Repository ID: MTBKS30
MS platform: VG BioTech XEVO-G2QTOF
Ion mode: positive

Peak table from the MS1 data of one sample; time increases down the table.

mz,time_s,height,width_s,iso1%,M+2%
141.959,113,6.9e2,3,-,-
178.050,114,5.2e2,5,-,-
649.225,114,5.4e2,2,-,-
202.952,114,5.4e2,5,-,-
284.101,114,9.4e2,1,-,-
552.180,115,5.3e2,1,28,-
266.144,115,5.3e2,0,-,-
393.175,115,6.7e2,1,-,-
299.159,115,6.2e2,3,-,-
284.098,115,1.1e3,1,21,-
269.150,115,9.3e2,3,-,-
145.050,115,1.4e3,3,10,-
393.179,115,8.7e2,2,-,-
279.135,115,5.5e2,1,29,-
250.129,115,1.1e3,1,-,-
279.132,115,7.4e2,1,-,-
266.142,115,6.6e2,1,-,-
552.176,115,5.1e2,1,-,-
159.595,116,5.0e2,1,-,-
186.076,116,6.4e2,3,-,-
637.225,116,7.3e2,1,-,-
341.136,116,7.3e2,3,-,-
332.163,116,5.6e2,1,-,-
230.080,116,7.0e2,1,-,-
280.142,116,6.8e2,2,-,-
637.236,116,5.8e2,2,-,-
167.592,116,1.4e3,5,-,-
128.952,116,7.3e2,1,-,-
159.597,117,8.0e2,1,-,-
250.131,117,9.0e2,1,-,-
279.135,117,1.2e3,2,-,-
637.218,117,5.2e2,2,-,-
350.172,117,1.5e3,6,-,-
141.959,117,7.9e2,9,-,-
316.164,117,9.7e2,4,-,-
175.590,117,1.2e3,4,-,-
265.638,118,5.1e2,3,-,-
298.149,118,6.8e2,2,-,-
256.624,118,5.6e2,1,-,-
250.159,118,5.0e2,2,-,-
248.112,118,4.9e2,2,-,-
267.134,118,1.2e3,2,-,-
445.163,118,7.9e2,2,-,-
250.124,118,8.1e2,1,-,-
203.603,118,5.2e2,4,-,-
316.168,119,7.9e2,1,-,-
130.967,119,9.5e2,4,-,-
251.139,119,5.6e2,1,-,-
178.048,120,5.1e2,4,-,-
332.162,120,4.9e2,4,-,-
202.952,120,5.3e2,2,-,-
128.951,120,6.1e2,4,-,-
130.051,120,7.1e2,2,-,-
265.134,120,1.2e3,1,16,-
248.111,120,5.8e2,2,-,-
250.130,121,9.1e2,2,-,-
280.135,121,7.9e2,1,-,-
178.051,121,5.1e2,1,-,-
176.092,121,5.4e2,3,-,-
281.149,121,8.4e2,1,31,-
250.126,121,6.4e2,1,-,-
422.198,121,5.9e2,1,-,-
619.202,122,9.5e2,1,-,-
422.192,122,5.2e2,2,-,-
265.132,122,1.1e3,1,-,-
267.134,122,7.7e2,2,-,-
619.229,122,6.6e2,2,-,-
279.135,122,7.9e2,1,-,-
250.133,122,5.4e2,1,-,-
286.093,122,6.7e2,2,-,-
152.080,122,1.2e3,3,-,-
232.095,122,7.7e2,1,-,-
281.151,122,6.3e2,1,-,-
250.129,123,7.0e2,1,-,-
258.129,123,1.4e3,3,-,-
552.175,123,6.1e2,2,-,-
265.124,124,7.6e2,1,-,-
280.137,124,6.8e2,1,-,-
264.131,124,1.4e3,2,-,-
172.061,124,5.4e2,2,-,-
249.616,125,5.0e2,1,-,-
279.130,125,7.0e2,5,-,-
163.041,125,1.1e3,1,-,-
130.967,125,6.6e2,3,-,-
249.624,125,6.0e2,2,-,-
146.165,125,5.2e2,2,-,-
619.215,125,9.6e2,3,30,-
203.602,125,6.5e2,1,-,-
638.229,125,9.3e2,2,-,-
605.240,125,9.2e2,2,32,-
264.127,125,1.0e3,2,-,-
413.194,125,5.5e2,2,-,-
297.141,125,4.9e2,2,-,-
264.090,127,5.4e2,2,-,-
425.164,127,6.9e2,2,-,-
251.133,127,4.8e2,0,-,-
309.203,127,6.6e2,2,-,-
425.169,128,6.0e2,1,-,-
282.117,128,1.3e3,4,15,-
422.193,128,1.2e3,4,-,-
309.198,128,5.6e2,3,-,-
265.136,129,9.6e2,4,-,-
309.202,129,5.7e2,2,-,-
232.097,129,1.2e3,4,-,-
253.152,129,8.9e2,1,-,-
637.221,129,8.4e2,1,-,-
393.178,129,8.9e2,1,-,-
280.142,130,1.6e3,4,-,-
393.184,130,7.4e2,2,-,-
637.221,130,6.4e2,1,-,-
313.135,130,5.0e2,2,-,-
247.109,130,5.0e2,1,-,-
425.160,131,1.1e3,3,63,-
232.100,131,6.7e2,1,-,-
336.155,131,6.1e2,3,-,-
258.631,131,5.6e2,3,-,-
280.643,131,5.3e2,4,-,-
441.170,131,6.1e2,1,-,-
256.624,131,5.9e2,1,-,-
329.148,131,5.8e2,3,-,-
249.615,131,7.7e2,2,-,-
139.039,131,7.2e2,1,-,-
346.139,131,7.2e2,2,-,-
265.638,131,6.2e2,1,-,-
450.200,131,9.6e2,2,-,-
426.172,131,5.9e2,2,-,-
257.123,132,5.1e2,2,-,-
406.198,132,9.1e2,3,30,-
601.208,132,6.5e2,1,-,-
249.620,132,7.5e2,2,-,-
425.162,132,1.5e3,3,-,-
441.177,132,5.6e2,3,-,-
306.181,132,6.9e2,3,-,-
601.200,133,1.0e3,1,-,-
425.661,133,7.4e2,3,39,-
183.605,133,1.1e3,3,-,-
299.156,133,8.3e2,1,-,-
366.202,133,7.0e2,4,-,-
178.051,133,5.2e2,2,-,-
141.959,133,7.8e2,5,-,-
192.066,133,8.3e2,5,-,-
125.065,133,7.8e2,3,-,-
186.957,134,5.4e2,2,-,-
441.170,134,5.0e2,1,-,-
301.108,134,1.2e3,2,-,-
264.630,134,7.6e2,1,-,-
255.613,135,6.7e2,1,-,-
247.108,135,7.3e2,1,-,-
422.191,135,1.0e3,4,-,-
633.230,135,9.2e2,2,40,-
424.153,135,6.0e2,1,-,-
265.132,135,9.9e2,3,-,-
499.252,135,5.0e2,1,-,-
301.105,135,1.3e3,7,13,-
280.140,135,7.7e2,3,-,-
424.160,135,6.0e2,3,-,-
434.168,135,5.1e2,1,43,-
617.196,135,7.1e2,1,-,-
241.616,135,5.1e2,1,-,-
121.084,136,1.2e3,1,-,-
441.171,136,7.3e2,1,-,-
386.178,136,8.2e2,2,-,-
115.090,136,5.7e2,1,-,-
247.106,136,6.4e2,1,-,-
292.100,136,4.8e2,2,-,-
249.624,136,5.7e2,0,-,-
255.611,136,4.9e2,1,-,-
250.633,136,1.4e3,4,-,-
168.091,136,5.8e2,1,-,-
103.055,137,7.5e2,3,-,-
192.064,137,5.5e2,1,-,-
297.145,137,7.8e2,3,-,-
499.257,137,9.6e2,4,21,-
247.109,137,7.7e2,1,-,-
264.635,137,6.1e2,1,-,-
427.150,137,1.4e3,7,-,-
617.217,137,4.8e2,1,-,-
149.060,137,1.6e3,3,-,-
241.618,137,8.3e2,3,-,-
308.195,137,5.0e2,3,-,-
434.170,137,4.9e2,2,-,-
255.616,137,4.8e2,1,-,-
604.234,138,9.1e2,1,-,-
130.968,138,5.2e2,1,-,-
168.095,138,6.1e2,2,-,-
602.208,138,1.0e3,4,-,-
415.190,138,5.1e2,2,-,-
252.145,138,4.9e2,1,-,-
280.142,138,7.1e2,1,-,-
619.222,138,6.8e2,2,-,-
617.189,138,5.9e2,1,-,-
297.144,139,9.3e2,3,-,-
635.240,139,1.5e3,1,41,17
301.607,139,6.6e2,3,-,-
280.138,139,5.7e2,2,-,-
617.202,139,1.4e3,2,-,-
778.282,139,8.7e2,1,-,-
241.621,139,5.6e2,1,-,-
778.265,139,6.3e2,3,-,-
427.163,139,5.4e2,1,-,-
